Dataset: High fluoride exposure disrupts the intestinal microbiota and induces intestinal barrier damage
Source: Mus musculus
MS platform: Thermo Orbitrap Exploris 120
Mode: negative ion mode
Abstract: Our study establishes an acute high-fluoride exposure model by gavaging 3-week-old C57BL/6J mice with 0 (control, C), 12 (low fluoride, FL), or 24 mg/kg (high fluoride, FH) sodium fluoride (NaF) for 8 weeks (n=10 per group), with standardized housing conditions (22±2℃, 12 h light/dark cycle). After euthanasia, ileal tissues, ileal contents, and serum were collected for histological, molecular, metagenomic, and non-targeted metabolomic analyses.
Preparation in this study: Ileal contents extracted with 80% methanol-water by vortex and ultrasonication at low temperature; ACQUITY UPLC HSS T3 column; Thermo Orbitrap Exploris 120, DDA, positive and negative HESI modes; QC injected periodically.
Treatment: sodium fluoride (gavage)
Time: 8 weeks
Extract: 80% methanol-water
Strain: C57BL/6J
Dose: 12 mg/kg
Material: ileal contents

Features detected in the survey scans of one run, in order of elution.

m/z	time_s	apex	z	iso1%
941.610	260	1.2e6	1	54
927.590	260	9.5e5	1	66
799.534	260	4.4e5	1	72
827.530	260	2.9e6	1	58
499.752	260	1.4e6	2	73
316.158	260	1.3e6	1	15
457.235	260	1.2e6	-	-
566.310	260	8.8e5	-	-
891.491	260	6.8e5	-	-
555.319	260	6.6e5	-	-
976.615	260	6.5e5	-	-
690.315	260	6.1e5	-	-
843.524	260	4.6e5	1	54
90.171	260	4.4e5	-	-
568.101	260	3.7e5	-	-
519.331	260	1.2e6	1	35
565.301	260	1.2e6	-	-
441.240	260	7.1e5	1	27
902.544	260	7.0e5	1	55
279.766	260	4.7e5	-	-
543.298	260	4.7e5	-	-
460.270	260	4.5e5	-	-
702.887	260	4.3e5	-	-
553.194	260	3.9e5	-	-
650.299	261	1.5e6	1	37
209.085	261	6.9e5	-	-
640.369	261	6.0e5	-	-
225.113	261	5.9e5	-	-
572.322	261	4.6e5	-	-
285.112	261	3.8e5	-	-
309.642	261	3.7e5	-	-
450.285	261	2.9e6	1	29
509.311	261	1.1e6	1	45
497.256	261	1.1e6	-	-
813.547	261	3.3e6	1	45
785.519	261	1.1e6	1	55
463.306	261	8.4e5	-	-
585.328	261	7.7e5	1	40
415.179	261	6.0e5	-	-
514.242	261	5.2e5	-	-
